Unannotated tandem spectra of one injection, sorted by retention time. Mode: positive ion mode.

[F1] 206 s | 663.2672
mz 126.0633 abund 42;
mz 362.9491 abund 47;
mz 455.1712 abund 236;
mz 489.9959 abund 54;
mz 499.1945 abund 99;
mz 501.1786 abund 161;
mz 543.2237 abund 268;
mz 585.2349 abund 684;
mz 588.2270 abund 77;
mz 602.2366 abund 205;
mz 603.2420 abund 233;
mz 613.1022 abund 53;
mz 648.2474 abund 231;
mz 663.2657 abund 1000

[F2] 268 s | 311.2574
mz 79.0544 abund 91;
mz 81.0701 abund 211;
mz 83.0858 abund 280;
mz 93.0702 abund 102;
mz 95.0856 abund 259;
mz 97.0648 abund 67;
mz 97.1011 abund 161;
mz 107.0858 abund 143;
mz 109.1013 abund 151;
mz 121.1012 abund 309;
mz 123.1169 abund 77;
mz 135.1168 abund 208;
mz 149.1326 abund 97;
mz 248.8784 abund 61;
mz 311.2558 abund 1000

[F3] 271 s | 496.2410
mz 120.0324 abund 16;
mz 124.9376 abund 81;
mz 133.0004 abund 17;
mz 144.9178 abund 19;
mz 167.9799 abund 271;
mz 184.0726 abund 33;
mz 216.9845 abund 21;
mz 291.9039 abund 19;
mz 322.8207 abund 22;
mz 375.1262 abund 22;
mz 435.1886 abund 1000;
mz 453.2001 abund 33;
mz 496.2409 abund 378

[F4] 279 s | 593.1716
mz 80.9740 abund 44;
mz 121.0286 abund 257;
mz 366.2686 abund 53;
mz 385.1337 abund 226;
mz 411.1102 abund 71;
mz 412.1226 abund 87;
mz 413.1295 abund 108;
mz 415.1075 abund 239;
mz 418.8812 abund 52;
mz 447.1363 abund 88;
mz 477.1604 abund 414;
mz 478.1653 abund 134;
mz 488.1519 abund 94;
mz 505.1554 abund 590;
mz 506.1629 abund 194;
mz 533.1497 abund 316;
mz 561.1428 abund 73;
mz 593.1709 abund 1000

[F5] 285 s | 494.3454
mz 391.2819 abund 203;
mz 407.2769 abund 1000;
mz 494.3455 abund 469

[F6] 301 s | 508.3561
mz 83.0860 abund 39;
mz 90.9767 abund 42;
mz 170.0578 abund 160;
mz 211.9853 abund 37;
mz 220.0305 abund 36;
mz 339.2893 abund 453;
mz 382.8471 abund 39;
mz 396.0703 abund 34;
mz 405.2961 abund 207;
mz 407.2022 abund 34;
mz 420.1205 abund 34;
mz 421.2928 abund 1000;
mz 508.3611 abund 398

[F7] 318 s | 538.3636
mz 75.9093 abund 28;
mz 140.0681 abund 589;
mz 184.0736 abund 55;
mz 227.7502 abund 30;
mz 257.2267 abund 34;
mz 417.2975 abund 1000;
mz 435.3093 abund 187;
mz 451.2828 abund 333;
mz 477.2381 abund 49;
mz 538.3631 abund 465

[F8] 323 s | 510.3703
mz 95.0856 abund 96;
mz 159.8008 abund 42;
mz 202.8189 abund 36;
mz 218.8408 abund 31;
mz 239.2370 abund 112;
mz 313.2736 abund 538;
mz 313.3065 abund 56;
mz 331.2840 abund 57;
mz 407.3118 abund 201;
mz 421.2347 abund 39;
mz 423.3082 abund 1000;
mz 510.3770 abund 443

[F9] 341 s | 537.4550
mz 393.8672 abund 9;
mz 434.3341 abund 32;
mz 444.0015 abund 8;
mz 449.2355 abund 10;
mz 449.3227 abund 40;
mz 450.3277 abund 222;
mz 450.3871 abund 15;
mz 519.2781 abund 44;
mz 537.4514 abund 1000

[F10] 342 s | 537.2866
mz 215.1691 abund 7;
mz 373.2357 abund 8;
mz 393.2081 abund 8;
mz 421.2418 abund 55;
mz 434.3340 abund 18;
mz 435.2137 abund 12;
mz 435.2647 abund 10;
mz 446.2458 abund 9;
mz 449.2333 abund 65;
mz 449.3228 abund 19;
mz 450.3264 abund 106;
mz 490.2350 abund 18;
mz 494.2669 abund 24;
mz 508.2487 abund 14;
mz 509.2876 abund 16;
mz 519.2747 abund 218;
mz 537.2856 abund 1000

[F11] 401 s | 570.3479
mz 75.0266 abund 34;
mz 97.0282 abund 69;
mz 109.1015 abund 40;
mz 136.0619 abund 1000;
mz 143.9049 abund 27;
mz 145.0319 abund 128;
mz 148.0617 abund 935;
mz 149.1321 abund 49;
mz 163.0426 abund 182;
mz 163.1479 abund 28;
mz 202.9137 abund 30;
mz 298.0976 abund 66;
mz 310.0966 abund 116;
mz 338.2792 abund 30;
mz 408.3126 abund 747;
mz 411.0475 abund 32;
mz 570.3469 abund 770

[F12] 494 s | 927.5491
mz 154.0243 abund 14;
mz 455.1705 abund 28;
mz 469.1489 abund 21;
mz 499.1988 abund 31;
mz 525.2118 abund 26;
mz 529.2103 abund 111;
mz 543.2203 abund 38;
mz 558.2108 abund 70;
mz 571.2191 abund 1000;
mz 574.2122 abund 22;
mz 588.2210 abund 101;
mz 589.2313 abund 171;
mz 599.2136 abund 38;
mz 612.2424 abund 32;
mz 617.2244 abund 101;
mz 631.2435 abund 161;
mz 634.2275 abund 33;
mz 649.2515 abund 384

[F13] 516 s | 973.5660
mz 86.0633 abund 26;
mz 335.0278 abund 30;
mz 470.8842 abund 33;
mz 541.2065 abund 38;
mz 545.2021 abund 109;
mz 573.1964 abund 124;
mz 590.2065 abund 64;
mz 629.2736 abund 1000;
mz 645.2192 abund 136;
mz 663.2296 abund 303;
mz 695.2510 abund 43

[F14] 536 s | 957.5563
mz 128.0316 abund 46;
mz 166.8968 abund 50;
mz 169.1082 abund 45;
mz 201.9397 abund 41;
mz 205.0499 abund 41;
mz 380.0308 abund 47;
mz 545.1888 abund 65;
mz 574.2043 abund 1000;
mz 592.2148 abund 55;
mz 604.2151 abund 190;
mz 615.2035 abund 54;
mz 647.2360 abund 822;
mz 794.2603 abund 51;
mz 849.2546 abund 52

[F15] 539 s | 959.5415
mz 426.2058 abund 38;
mz 444.2139 abund 238;
mz 488.1710 abund 41;
mz 507.2235 abund 49;
mz 521.2039 abund 53;
mz 545.2048 abund 74;
mz 561.1989 abund 45;
mz 563.2149 abund 183;
mz 575.2092 abund 80;
mz 576.2074 abund 165;
mz 579.2094 abund 100;
mz 589.1939 abund 362;
mz 607.2036 abund 779;
mz 621.2175 abund 233;
mz 639.2306 abund 1000;
mz 648.2253 abund 44;
mz 649.2311 abund 148;
mz 681.2388 abund 289

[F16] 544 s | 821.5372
mz 97.0287 abund 35;
mz 143.9016 abund 38;
mz 243.0844 abund 47;
mz 347.2191 abund 198;
mz 475.9417 abund 42;
mz 497.3099 abund 181;
mz 821.5387 abund 1000

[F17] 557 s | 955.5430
mz 484.1384 abund 32;
mz 508.1764 abund 23;
mz 513.1768 abund 604;
mz 521.1894 abund 15;
mz 522.1654 abund 17;
mz 523.1584 abund 455;
mz 550.1896 abund 25;
mz 551.1936 abund 40;
mz 555.1876 abund 1000;
mz 567.1871 abund 37;
mz 572.1901 abund 420;
mz 573.1995 abund 44;
mz 577.1720 abund 16;
mz 595.1831 abund 42;
mz 609.1987 abund 66;
mz 627.2090 abund 803;
mz 645.2198 abund 417;
mz 677.2438 abund 86

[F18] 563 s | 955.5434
mz 84.8769 abund 41;
mz 192.2322 abund 42;
mz 513.1776 abund 762;
mz 523.1545 abund 406;
mz 550.1856 abund 91;
mz 551.1968 abund 67;
mz 555.1878 abund 1000;
mz 572.1902 abund 624;
mz 573.2028 abund 80;
mz 609.1998 abund 141;
mz 627.2091 abund 821;
mz 645.2212 abund 592;
mz 677.2428 abund 221

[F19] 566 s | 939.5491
mz 101.9815 abund 39;
mz 132.1618 abund 29;
mz 144.1489 abund 29;
mz 354.3757 abund 37;
mz 497.1844 abund 184;
mz 524.1696 abund 55;
mz 556.1958 abund 1000;
mz 569.2048 abund 50;
mz 587.2175 abund 52;
mz 629.2252 abund 868;
mz 661.2514 abund 79

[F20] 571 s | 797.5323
mz 77.8872 abund 53;
mz 113.9303 abund 53;
mz 243.0634 abund 166;
mz 391.8437 abund 55;
mz 408.0473 abund 56;
mz 418.3458 abund 59;
mz 463.3775 abund 66;
mz 501.9170 abund 57;
mz 723.4996 abund 75;
mz 765.5096 abund 153;
mz 797.5328 abund 1000

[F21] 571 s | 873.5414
mz 82.0898 abund 30;
mz 91.8701 abund 36;
mz 235.1817 abund 38;
mz 245.8972 abund 36;
mz 347.6521 abund 38;
mz 462.1909 abund 71;
mz 490.1874 abund 106;
mz 519.2263 abund 263;
mz 535.2366 abund 128;
mz 563.2148 abund 602;
mz 581.2265 abund 62;
mz 595.2404 abund 1000;
mz 638.5798 abund 39;
mz 836.8064 abund 40;
mz 873.5501 abund 97

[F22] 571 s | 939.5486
mz 496.1734 abund 14;
mz 497.1824 abund 150;
mz 524.1685 abund 25;
mz 556.1960 abund 1000;
mz 569.2060 abund 68;
mz 574.2074 abund 20;
mz 587.2138 abund 30;
mz 597.1982 abund 25;
mz 629.2247 abund 740;
mz 661.2498 abund 26

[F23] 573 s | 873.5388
mz 80.9787 abund 19;
mz 462.1903 abund 80;
mz 476.2051 abund 47;
mz 490.1866 abund 107;
mz 494.1795 abund 57;
mz 519.2241 abund 284;
mz 530.8477 abund 24;
mz 534.2563 abund 29;
mz 535.2353 abund 68;
mz 563.2144 abund 593;
mz 581.2266 abund 42;
mz 594.2779 abund 25;
mz 594.3724 abund 25;
mz 595.2403 abund 1000

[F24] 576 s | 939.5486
mz 496.1757 abund 15;
mz 497.1826 abund 168;
mz 524.1696 abund 18;
mz 556.1957 abund 1000;
mz 569.2064 abund 66;
mz 574.2077 abund 15;
mz 587.2177 abund 26;
mz 597.2046 abund 26;
mz 629.2247 abund 664;
mz 661.2504 abund 35

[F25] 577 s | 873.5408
mz 78.9356 abund 19;
mz 80.9443 abund 22;
mz 81.0063 abund 20;
mz 154.1805 abund 19;
mz 195.1029 abund 20;
mz 217.1554 abund 23;
mz 462.1939 abund 63;
mz 476.2047 abund 35;
mz 490.1825 abund 104;
mz 494.1823 abund 52;
mz 512.1881 abund 30;
mz 519.2234 abund 257;
mz 534.2630 abund 31;
mz 535.2330 abund 121;
mz 563.2148 abund 625;
mz 594.2696 abund 28;
mz 595.2409 abund 1000

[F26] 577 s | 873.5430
mz 273.9265 abund 29;
mz 315.0187 abund 29;
mz 399.1854 abund 25;
mz 462.1888 abund 55;
mz 476.2067 abund 29;
mz 490.1825 abund 56;
mz 494.1791 abund 80;
mz 519.2241 abund 200;
mz 535.2325 abund 150;
mz 563.2139 abund 633;
mz 576.6557 abund 28;
mz 581.2164 abund 31;
mz 594.2711 abund 51;
mz 595.2410 abund 1000;
mz 646.9715 abund 29;
mz 828.1483 abund 30;
mz 873.5496 abund 96

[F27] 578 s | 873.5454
mz 345.9824 abund 30;
mz 392.8480 abund 29;
mz 462.1922 abund 66;
mz 463.1982 abund 33;
mz 476.2104 abund 38;
mz 490.1863 abund 54;
mz 494.1764 abund 41;
mz 507.5808 abund 30;
mz 519.2247 abund 178;
mz 524.9218 abund 34;
mz 534.2574 abund 56;
mz 535.2318 abund 264;
mz 563.2141 abund 482;
mz 581.2253 abund 43;
mz 593.2775 abund 37;
mz 594.2816 abund 62;
mz 595.2426 abund 1000;
mz 873.5578 abund 82

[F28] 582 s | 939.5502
mz 340.4208 abund 19;
mz 397.2925 abund 16;
mz 497.1807 abund 133;
mz 537.2764 abund 15;
mz 556.1959 abund 1000;
mz 569.2024 abund 41;
mz 587.2112 abund 32;
mz 629.2253 abund 641;
mz 661.2503 abund 37;
mz 783.5149 abund 18;
mz 913.1618 abund 16

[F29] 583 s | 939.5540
mz 157.9417 abund 21;
mz 306.7313 abund 24;
mz 496.1711 abund 35;
mz 497.1823 abund 157;
mz 511.3869 abund 26;
mz 556.1958 abund 1000;
mz 569.2075 abund 46;
mz 629.2256 abund 729;
mz 661.2483 abund 70

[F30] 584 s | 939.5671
mz 105.0391 abund 27;
mz 161.1460 abund 27;
mz 176.1291 abund 26;
mz 183.1652 abund 27;
mz 219.1748 abund 108;
mz 414.2304 abund 28;
mz 497.1794 abund 120;
mz 556.1959 abund 1000;
mz 629.2250 abund 754;
mz 661.2511 abund 81;
mz 851.6730 abund 33

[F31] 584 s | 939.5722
mz 91.8647 abund 28;
mz 180.0928 abund 26;
mz 219.1741 abund 137;
mz 342.0076 abund 31;
mz 486.3852 abund 31;
mz 497.1835 abund 135;
mz 556.1958 abund 1000;
mz 569.2018 abund 50;
mz 629.2255 abund 581;
mz 631.3032 abund 34;
mz 661.2468 abund 40;
mz 713.1024 abund 34;
mz 799.4716 abund 34

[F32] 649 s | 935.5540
mz 91.8701 abund 46;
mz 94.0475 abund 30;
mz 146.8127 abund 29;
mz 468.2125 abund 52;
mz 527.2250 abund 122;
mz 534.6014 abund 39;
mz 541.2109 abund 36;
mz 542.2161 abund 56;
mz 555.2267 abund 83;
mz 583.2178 abund 121;
mz 587.2465 abund 95;
mz 599.2115 abund 59;
mz 600.2164 abund 44;
mz 615.2446 abund 1000;
mz 657.2574 abund 45;
mz 893.5377 abund 144

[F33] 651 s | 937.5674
mz 163.1175 abund 47;
mz 187.1192 abund 43;
mz 199.8466 abund 41;
mz 297.1598 abund 81;
mz 501.2522 abund 44;
mz 529.2468 abund 174;
mz 544.2275 abund 59;
mz 557.2394 abund 103;
mz 585.2321 abund 119;
mz 617.2610 abund 1000;
mz 895.5513 abund 126

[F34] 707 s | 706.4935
mz 91.8633 abund 32;
mz 132.1022 abund 59;
mz 327.0797 abund 104;
mz 353.3652 abund 32;
mz 383.1421 abund 232;
mz 439.2040 abund 507;
mz 495.2662 abund 1000;
mz 551.3293 abund 378;
mz 607.3917 abund 438;
mz 663.4525 abund 302

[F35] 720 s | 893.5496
mz 481.1878 abund 79;
mz 482.1907 abund 113;
mz 510.2042 abund 39;
mz 524.2177 abund 17;
mz 538.2357 abund 22;
mz 539.2419 abund 1000;
mz 555.2243 abund 33;
mz 556.2246 abund 11;
mz 583.2172 abund 19;
mz 614.2385 abund 106;
mz 615.2429 abund 249;
mz 893.5526 abund 69

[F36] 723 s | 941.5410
mz 91.8698 abund 75;
mz 218.2251 abund 57;
mz 299.8289 abund 59;
mz 436.0640 abund 57;
mz 527.2060 abund 1000;
mz 551.9318 abund 55;
mz 559.2308 abund 222;
mz 565.9551 abund 60;
mz 581.2375 abund 293;
mz 593.1944 abund 57;
mz 631.2173 abund 75;
mz 735.7466 abund 66;
mz 859.5337 abund 84;
mz 859.6935 abund 73;
mz 881.5163 abund 88;
mz 941.5372 abund 133

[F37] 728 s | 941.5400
mz 91.8653 abund 54;
mz 126.0381 abund 39;
mz 424.3479 abund 48;
mz 447.4475 abund 35;
mz 499.2112 abund 73;
mz 527.2058 abund 1000;
mz 559.2321 abund 196;
mz 573.6439 abund 47;
mz 581.2390 abund 270;
mz 603.2213 abund 57;
mz 631.2186 abund 125;
mz 634.6504 abund 38;
mz 663.2455 abund 94;
mz 725.1657 abund 45;
mz 849.3457 abund 39;
mz 859.5421 abund 71;
mz 881.5159 abund 188;
mz 941.5383 abund 149

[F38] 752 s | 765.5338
mz 81.8778 abund 39;
mz 112.0495 abund 49;
mz 144.1016 abund 75;
mz 236.1491 abund 260;
mz 243.0633 abund 75;
mz 501.3973 abund 94;
mz 691.5067 abund 83;
mz 733.5164 abund 128;
mz 765.5339 abund 1000

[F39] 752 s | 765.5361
mz 91.9708 abund 38;
mz 162.0424 abund 42;
mz 236.1495 abund 153;
mz 243.0638 abund 70;
mz 366.9037 abund 47;
mz 500.3931 abund 40;
mz 501.3977 abund 50;
mz 504.0348 abund 46;
mz 691.5069 abund 66;
mz 733.5153 abund 168;
mz 737.7224 abund 46;
mz 765.5377 abund 1000

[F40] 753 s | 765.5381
mz 154.1953 abund 24;
mz 175.1499 abund 27;
mz 236.1487 abund 96;
mz 242.0538 abund 34;
mz 243.0625 abund 90;
mz 243.9300 abund 26;
mz 501.4012 abund 52;
mz 507.2623 abund 29;
mz 691.5027 abund 121;
mz 733.5111 abund 133;
mz 765.5375 abund 1000

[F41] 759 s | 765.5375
mz 160.0428 abund 39;
mz 208.0170 abund 41;
mz 236.1499 abund 190;
mz 236.8073 abund 43;
mz 237.1517 abund 47;
mz 243.0634 abund 111;
mz 294.8324 abund 48;
mz 449.6859 abund 47;
mz 501.3981 abund 62;
mz 505.5583 abund 49;
mz 546.1873 abund 49;
mz 691.5048 abund 126;
mz 733.5156 abund 203;
mz 765.5363 abund 1000

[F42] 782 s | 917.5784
mz 84.9278 abund 28;
mz 479.2469 abund 28;
mz 505.2232 abund 40;
mz 506.2336 abund 32;
mz 521.2184 abund 202;
mz 537.2480 abund 40;
mz 547.2441 abund 29;
mz 551.2651 abund 140;
mz 552.2712 abund 45;
mz 565.2491 abund 27;
mz 579.2605 abund 1000;
mz 581.2396 abund 96;
mz 606.2404 abund 25;
mz 607.2540 abund 129;
mz 623.2504 abund 57;
mz 638.2743 abund 243;
mz 639.2814 abund 868;
mz 917.5751 abund 542

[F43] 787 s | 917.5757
mz 99.9482 abund 25;
mz 230.8665 abund 27;
mz 234.8020 abund 27;
mz 365.4522 abund 33;
mz 521.2202 abund 218;
mz 537.2480 abund 36;
mz 551.2610 abund 35;
mz 571.3232 abund 34;
mz 579.2609 abund 1000;
mz 581.2380 abund 99;
mz 607.2526 abund 97;
mz 623.2509 abund 63;
mz 638.2742 abund 207;
mz 639.2816 abund 750;
mz 770.9852 abund 31;
mz 859.5394 abund 34;
mz 917.5701 abund 338

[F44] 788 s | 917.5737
mz 304.8812 abund 54;
mz 521.2193 abund 235;
mz 579.2612 abund 1000;
mz 581.2369 abund 110;
mz 607.2513 abund 68;
mz 623.2507 abund 72;
mz 638.2748 abund 211;
mz 639.2819 abund 836;
mz 917.5712 abund 491

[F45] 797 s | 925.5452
mz 136.9457 abund 52;
mz 236.1243 abund 55;
mz 328.7982 abund 52;
mz 544.3842 abund 64;
mz 553.2222 abund 587;
mz 587.2323 abund 95;
mz 597.2101 abund 143;
mz 615.2142 abund 97;
mz 629.2375 abund 89;
mz 647.2478 abund 1000;
mz 647.3498 abund 44;
mz 737.5385 abund 78;
mz 925.5496 abund 358

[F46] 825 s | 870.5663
mz 124.9404 abund 57;
mz 459.2172 abund 565;
mz 460.2263 abund 192;
mz 461.2323 abund 76;
mz 480.8641 abund 59;
mz 491.2472 abund 66;
mz 492.2524 abund 95;
mz 517.2180 abund 57;
mz 519.2393 abund 496;
mz 520.2448 abund 177;
mz 531.2396 abund 566;
mz 532.2458 abund 63;
mz 533.2572 abund 396;
mz 548.2770 abund 168;
mz 560.2388 abund 58;
mz 591.2598 abund 248;
mz 592.2702 abund 527;
mz 870.5657 abund 1000

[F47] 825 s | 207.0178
mz 98.9616 abund 10;
mz 102.9563 abund 11;
mz 115.9642 abund 1000;
mz 116.9720 abund 58;
mz 124.0871 abund 11;
mz 133.9747 abund 241;
mz 138.9801 abund 14;
mz 142.9747 abund 20;
mz 148.0871 abund 32;
mz 149.0713 abund 19;
mz 156.9909 abund 49;
mz 165.1136 abund 40;
mz 165.9911 abund 88;
mz 166.0974 abund 17;
mz 184.0017 abund 124;
mz 189.1136 abund 16;
mz 190.0978 abund 26

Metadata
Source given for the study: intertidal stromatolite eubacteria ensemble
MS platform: Q Exactive
Preparation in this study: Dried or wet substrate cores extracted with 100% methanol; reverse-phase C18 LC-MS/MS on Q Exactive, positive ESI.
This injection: core depth: 1-2cm; time: day 2; setting: Middle of pool; material: stromatolite substrate core; method: C18 reverse phase, positive ESI, Q Exactive; extract: methanol (100%)
Title: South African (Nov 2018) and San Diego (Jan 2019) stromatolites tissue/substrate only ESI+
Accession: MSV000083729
